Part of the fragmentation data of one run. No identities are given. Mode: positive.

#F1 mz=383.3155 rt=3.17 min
81.0697 [999]
95.0855 [407]
197.2104 [288]
197.2209 [302]
225.8448 [287]
233.2564 [383]
243.2811 [263]
248.9701 [289]
270.1252 [277]
305.2089 [329]

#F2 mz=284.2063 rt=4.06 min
89.0597 [961]
135.9702 [408]
239.1490 [999]
264.1972 [392]

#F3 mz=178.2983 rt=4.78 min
51.0234 [359]
75.0262 [999]
118.9674 [663]
132.0805 [613]
147.0016 [454]

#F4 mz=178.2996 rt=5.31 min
54.0684 [643]
54.9834 [701]
75.0261 [867]
118.9669 [828]
132.0809 [999]
148.8426 [704]

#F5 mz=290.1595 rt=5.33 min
64.7242 [31]
85.4827 [36]
89.5639 [32]
93.3007 [32]
108.6550 [34]
130.7456 [32]
138.0788 [31]
161.4215 [34]
169.0858 [72]
176.5651 [33]
178.2678 [34]
178.2972 [999]
178.3065 [378]
184.7828 [35]

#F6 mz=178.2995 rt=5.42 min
53.9854 [447]
57.0155 [465]
75.0261 [999]
83.0790 [433]
118.9672 [540]
132.0809 [530]
136.0623 [503]

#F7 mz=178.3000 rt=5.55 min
54.0756 [869]
55.9544 [675]
75.0263 [999]
91.0541 [959]
132.8890 [886]

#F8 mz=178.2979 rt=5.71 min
75.0263 [999]
80.0928 [498]
81.0601 [480]
89.9480 [471]
90.9296 [485]

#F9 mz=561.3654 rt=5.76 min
114.9306 [52]
248.1280 [67]
317.6860 [59]
394.9040 [61]
490.5002 [59]
502.2909 [87]
533.3693 [176]
549.3464 [61]
561.3648 [999]

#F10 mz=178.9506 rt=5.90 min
70.9947 [48]
98.9840 [999]
178.9506 [130]

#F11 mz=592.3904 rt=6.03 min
79.8955 [331]
85.0053 [361]
85.9840 [320]
86.8708 [339]
89.0596 [759]
133.0860 [652]
152.2000 [333]
190.0671 [359]
547.3328 [918]
592.3915 [999]

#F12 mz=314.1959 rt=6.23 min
75.9214 [928]
91.0284 [853]
100.8690 [985]
148.8903 [833]
159.1628 [999]
192.8961 [996]
280.2856 [979]

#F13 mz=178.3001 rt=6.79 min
75.0262 [870]
96.0554 [798]
115.9713 [831]
128.1713 [746]
132.0807 [999]
156.1597 [804]

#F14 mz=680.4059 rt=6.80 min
89.0596 [759]
106.0127 [327]
130.0598 [309]
133.0859 [681]
149.1745 [347]
177.1123 [411]
272.9354 [350]
358.3319 [366]
375.9683 [377]
423.2540 [397]
663.3784 [777]
680.4050 [999]

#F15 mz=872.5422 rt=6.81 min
133.0856 [999]
177.1123 [524]
351.2686 [412]
352.2605 [406]
872.5476 [516]

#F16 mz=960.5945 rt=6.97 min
101.9384 [197]
126.0576 [231]
133.0861 [786]
177.1117 [405]
224.1433 [313]
279.8278 [332]
505.4958 [373]
623.2140 [367]
812.3577 [372]
938.3040 [400]
943.5736 [600]
960.5967 [999]

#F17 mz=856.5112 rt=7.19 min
122.9827 [332]
190.1600 [385]
226.7566 [431]
258.2904 [443]
322.1324 [393]
335.1615 [401]
340.2814 [425]
348.9886 [476]
439.5028 [461]
495.3506 [457]
682.2259 [497]
698.4880 [460]
840.9485 [465]
856.5093 [999]

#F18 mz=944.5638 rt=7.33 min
133.0861 [768]
133.9162 [654]
138.0854 [640]
259.0238 [751]
306.0970 [910]
351.4332 [802]
351.8165 [823]
353.9947 [735]
373.7968 [763]
381.2944 [831]
457.4811 [928]
490.8033 [927]
761.0248 [984]
841.2699 [999]

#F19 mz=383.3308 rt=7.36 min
65.9627 [68]
95.0854 [103]
106.1162 [88]
108.0182 [59]
187.7845 [62]
193.1956 [65]
383.3306 [999]

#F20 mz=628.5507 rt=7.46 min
127.0438 [801]
178.2236 [944]
281.7245 [787]
538.0208 [999]

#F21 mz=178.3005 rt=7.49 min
99.0692 [999]

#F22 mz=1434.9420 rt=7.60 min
130.9566 [474]
131.9474 [555]
136.0751 [477]
260.0007 [619]
287.1341 [593]
1107.4067 [792]
1429.2677 [848]
1430.4172 [999]

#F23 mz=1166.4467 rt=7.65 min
111.1207 [36]
115.0768 [38]
119.0463 [43]
148.0788 [999]
207.2190 [56]
236.2222 [50]
361.4202 [57]
481.2833 [66]
527.0821 [62]
611.9598 [67]
723.6439 [67]
878.8404 [74]

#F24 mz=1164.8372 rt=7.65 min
120.1207 [79]
123.9616 [74]
129.9414 [68]
143.9232 [71]
148.0769 [999]
148.0845 [599]
155.8931 [76]
266.1887 [86]
280.1442 [104]
469.8858 [102]
688.5826 [95]
1154.3734 [131]

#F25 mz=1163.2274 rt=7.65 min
110.8741 [54]
128.0444 [50]
148.0750 [272]
148.0825 [999]
181.0415 [64]
185.1671 [74]
661.4691 [76]
925.4744 [84]
1146.4143 [84]

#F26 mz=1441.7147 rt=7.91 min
129.1021 [973]
854.6214 [441]
1381.8949 [474]
1401.7815 [512]
1408.6123 [529]
1409.8572 [489]
1415.1562 [552]
1428.7137 [564]
1434.6898 [479]
1435.6005 [804]
1436.9927 [505]
1438.1678 [738]
1438.4808 [676]
1440.1810 [999]

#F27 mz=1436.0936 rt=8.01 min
354.1356 [508]
400.7748 [465]
456.2209 [436]
486.9513 [474]
720.1837 [511]
968.7136 [534]
1199.5071 [463]
1208.4072 [522]
1418.0936 [574]
1431.3918 [489]
1431.7095 [540]
1433.1086 [820]
1434.1997 [999]
1434.4023 [590]

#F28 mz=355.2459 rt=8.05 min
63.8988 [12]
113.8953 [13]
184.1190 [12]
267.0714 [13]
355.2460 [999]

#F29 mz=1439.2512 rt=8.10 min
129.1022 [925]
136.0758 [474]
895.7915 [506]
1415.0021 [472]
1419.3531 [454]
1430.3657 [556]
1432.4304 [456]
1433.2618 [791]
1434.5514 [675]
1435.2661 [563]
1435.5514 [673]
1436.6289 [962]
1437.4642 [990]
1437.6295 [999]

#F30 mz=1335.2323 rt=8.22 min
264.0891 [403]
307.7558 [460]
379.2299 [462]
690.1183 [401]
1039.7318 [620]
1185.6412 [448]
1201.1998 [482]
1320.0818 [681]
1325.4473 [640]
1331.3082 [520]
1331.9493 [602]
1332.4816 [549]
1332.6523 [840]
1333.5129 [999]

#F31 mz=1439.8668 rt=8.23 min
129.1021 [674]
828.7338 [291]
832.9192 [338]
1389.0637 [489]
1431.4819 [411]
1431.6718 [397]
1432.1664 [455]
1433.4933 [356]
1434.9413 [784]
1437.0953 [999]
1437.2732 [406]
1438.0107 [397]
1438.2594 [502]
1439.8795 [505]

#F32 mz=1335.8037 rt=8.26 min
413.2523 [434]
1307.0750 [626]
1323.4346 [514]
1325.0863 [528]
1325.2477 [541]
1329.4420 [463]
1331.9388 [464]
1332.3760 [635]
1332.7267 [461]
1333.0186 [525]
1333.1823 [756]
1333.3066 [565]
1333.6024 [817]
1333.9913 [999]

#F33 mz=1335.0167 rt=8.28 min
123.0383 [435]
138.8506 [420]
138.8579 [528]
189.9523 [526]
259.2534 [750]
316.0414 [658]
322.7633 [673]
360.9339 [693]
472.0638 [703]
567.3026 [713]
880.9222 [723]
1020.5189 [787]
1331.2366 [930]
1332.3673 [999]

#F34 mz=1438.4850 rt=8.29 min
129.1025 [453]
221.9303 [429]
286.8010 [494]
354.3401 [538]
437.0843 [497]
1000.4882 [557]
1217.7212 [544]
1420.4716 [566]
1428.8798 [605]
1432.8643 [999]
1433.0834 [857]
1435.4270 [748]

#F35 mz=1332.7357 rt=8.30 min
120.0809 [823]
129.1021 [782]
1298.9302 [754]
1299.4369 [510]
1314.5829 [617]
1320.2985 [664]
1326.9681 [999]
1327.2764 [503]
1329.5536 [887]
1329.7334 [610]
1330.0344 [652]
1330.2389 [545]
1330.9438 [708]
1331.0981 [536]

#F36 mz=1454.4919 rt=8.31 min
129.8895 [213]
141.0821 [249]
159.0924 [277]
306.1065 [350]
365.7800 [352]
389.4016 [328]
477.0910 [305]
616.2790 [432]
870.8751 [325]
1058.6842 [417]
1446.1729 [406]
1452.6561 [999]

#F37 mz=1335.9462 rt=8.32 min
120.0808 [658]
129.1023 [584]
306.1927 [383]
565.2867 [397]
635.1094 [434]
1159.0913 [466]
1191.9109 [378]
1300.5961 [519]
1326.4989 [406]
1328.0959 [408]
1331.3883 [999]
1332.3829 [843]
1332.8062 [441]
1333.5265 [379]

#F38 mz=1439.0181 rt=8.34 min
129.1020 [377]
1329.6150 [613]
1413.0879 [280]
1427.6897 [274]
1430.3802 [250]
1433.0137 [293]
1434.4861 [246]
1434.7031 [266]
1435.7874 [398]
1436.0615 [456]
1436.2595 [617]
1436.9210 [284]
1437.4225 [999]
1439.0165 [672]

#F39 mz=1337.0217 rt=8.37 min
120.0807 [253]
197.9866 [204]
435.1563 [230]
592.1580 [238]
615.3671 [229]
1003.1255 [235]
1312.4434 [286]
1312.6019 [265]
1322.2316 [266]
1332.3368 [310]
1333.5187 [410]
1334.3110 [420]
1334.7289 [378]
1337.0239 [999]

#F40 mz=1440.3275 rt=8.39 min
129.1025 [703]
136.0757 [429]
1385.5509 [633]
1414.6913 [513]
1422.4064 [552]
1423.5563 [429]
1432.7191 [472]
1435.4330 [604]
1435.6992 [448]
1436.7993 [763]
1437.0007 [571]
1437.3781 [999]
1437.7056 [615]
1438.6171 [558]

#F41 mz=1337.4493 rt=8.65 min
120.0806 [433]
129.1022 [506]
136.0759 [391]
160.9467 [423]
340.7005 [441]
391.0959 [432]
1000.8198 [732]
1326.7295 [500]
1329.5007 [641]
1332.2393 [636]
1333.5192 [794]
1334.6543 [999]
1334.8131 [949]
1335.7477 [544]

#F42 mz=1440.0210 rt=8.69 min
380.8622 [472]
407.1383 [475]
439.2809 [561]
550.6021 [539]
585.8635 [625]
647.7877 [548]
669.4141 [601]
745.8087 [503]
999.2155 [512]
1031.4285 [608]
1360.4863 [537]
1435.3970 [869]
1438.0990 [610]
1438.3925 [999]

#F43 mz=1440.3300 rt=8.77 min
129.1025 [508]
136.0757 [510]
213.2305 [520]
270.7313 [573]
411.9264 [652]
845.5912 [716]
931.2515 [724]
1244.3711 [682]
1431.5995 [986]
1438.4940 [999]
1438.7024 [785]

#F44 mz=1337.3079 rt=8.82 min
149.8663 [487]
196.9069 [549]
393.8620 [664]
470.5519 [597]
533.4310 [666]
662.2012 [667]
920.1165 [675]
1103.3307 [766]
1313.4459 [852]
1330.6826 [844]
1335.0126 [999]
1337.3224 [879]

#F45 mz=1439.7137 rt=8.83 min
256.2887 [490]
330.0168 [525]
666.6871 [530]
1011.7430 [586]
1051.5192 [573]
1288.9597 [670]
1434.6265 [809]
1435.4847 [805]
1436.0948 [999]
1436.9711 [624]

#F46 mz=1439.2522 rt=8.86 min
125.8509 [455]
136.0762 [461]
149.0592 [442]
154.0231 [492]
158.8856 [493]
161.1570 [498]
211.7657 [608]
614.8417 [658]
695.3106 [798]
754.8911 [751]
1420.7615 [835]
1435.1069 [999]
1436.3113 [960]
1437.6127 [955]

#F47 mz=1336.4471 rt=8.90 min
120.0806 [461]
129.1024 [492]
150.0411 [427]
199.0149 [429]
319.6933 [572]
386.2369 [508]
502.8517 [456]
734.2683 [499]
742.7986 [554]
1048.1527 [662]
1326.3702 [619]
1328.3595 [702]
1329.2225 [642]
1334.0134 [999]

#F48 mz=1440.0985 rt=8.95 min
129.1024 [170]
279.8656 [212]
310.2184 [227]
341.8325 [210]
443.0991 [192]
459.6516 [221]
463.3866 [200]
1358.8318 [236]
1435.1152 [268]
1435.8540 [243]
1437.1005 [421]
1437.5616 [307]
1438.4830 [220]
1440.0966 [999]

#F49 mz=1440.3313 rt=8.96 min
141.0177 [405]
170.0173 [352]
238.1277 [371]
242.1926 [353]
393.4778 [414]
532.9653 [442]
548.9743 [418]
835.1034 [460]
967.4584 [451]
1133.0717 [434]
1237.9871 [482]
1428.7130 [499]
1429.0911 [640]
1437.0177 [999]

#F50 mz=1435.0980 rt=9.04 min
131.1089 [237]
199.9601 [291]
359.7039 [330]
368.1340 [324]
1387.4938 [465]
1398.5883 [434]
1419.3602 [446]
1427.8564 [398]
1431.7782 [632]
1432.1718 [999]
1433.4752 [806]

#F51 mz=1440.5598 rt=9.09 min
262.1323 [675]
289.9403 [685]
465.3088 [633]
634.9814 [638]
824.7831 [652]
872.0642 [676]
1113.9816 [626]
1300.6027 [729]
1426.7719 [999]
1430.7100 [720]
1431.7825 [890]
1434.6240 [805]
1437.5758 [760]
1438.5460 [777]

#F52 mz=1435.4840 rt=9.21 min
136.0755 [378]
469.3387 [345]
503.7507 [394]
672.6499 [328]
746.6658 [407]
1033.8623 [393]
1222.3805 [454]
1318.9539 [367]
1323.9718 [394]
1333.2104 [367]
1427.0886 [608]
1429.9365 [482]
1432.4832 [502]
1433.7001 [999]

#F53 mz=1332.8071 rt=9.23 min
146.1657 [275]
152.0756 [255]
169.0285 [269]
219.1697 [266]
341.7420 [307]
346.9620 [311]
387.1365 [325]
536.7209 [352]
606.8652 [301]
832.1088 [418]
1241.3763 [371]
1329.1689 [388]
1330.1613 [999]
1332.8009 [453]

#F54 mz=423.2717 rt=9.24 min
77.9662 [141]
85.0947 [131]
99.0831 [159]
240.2319 [999]
423.2718 [909]

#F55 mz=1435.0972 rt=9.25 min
129.1019 [246]
137.1138 [253]
158.0157 [259]
163.0833 [272]
242.2871 [331]
291.6900 [357]
301.8453 [337]
333.2491 [337]
586.8168 [394]
1338.7609 [999]
1424.7062 [602]
1430.7979 [519]
1432.3282 [381]
1433.5481 [522]

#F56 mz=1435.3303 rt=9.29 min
125.0693 [558]
133.1505 [407]
308.2783 [635]
416.4104 [733]
1187.3927 [999]
1428.4387 [782]
1430.3311 [881]
1432.4154 [900]

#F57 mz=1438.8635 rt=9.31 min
129.1021 [408]
281.9524 [422]
645.9027 [501]
1087.7355 [550]
1382.9208 [853]
1412.9855 [999]
1437.1847 [601]

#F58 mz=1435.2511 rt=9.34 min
356.6671 [436]
528.6112 [378]
804.1455 [403]
932.6660 [497]
975.3044 [411]
1000.4725 [410]
1421.1709 [733]
1428.3989 [496]
1430.3533 [465]
1430.7104 [582]
1432.2786 [522]
1432.5605 [999]
1433.2777 [538]
1433.6398 [772]

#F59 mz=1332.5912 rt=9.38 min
296.1960 [374]
364.9905 [353]
384.8953 [380]
476.1421 [374]
682.0332 [401]
758.6799 [412]
990.1895 [392]
1301.6492 [999]
1319.5211 [506]
1326.8010 [379]
1328.9427 [540]
1329.1543 [668]
1329.8726 [613]
1331.0502 [748]

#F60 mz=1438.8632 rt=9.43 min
403.0888 [503]
483.8857 [471]
509.4382 [506]
557.9564 [470]
724.7144 [528]
732.0854 [456]
838.8967 [532]
1155.9242 [511]
1251.5190 [999]
1334.3303 [486]
1389.3369 [779]
1390.4971 [592]
1436.3367 [594]
1437.1611 [675]

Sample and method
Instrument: Orbitrap Fusion Lumos
Method: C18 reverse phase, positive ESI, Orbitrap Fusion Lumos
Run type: blank
Dataset: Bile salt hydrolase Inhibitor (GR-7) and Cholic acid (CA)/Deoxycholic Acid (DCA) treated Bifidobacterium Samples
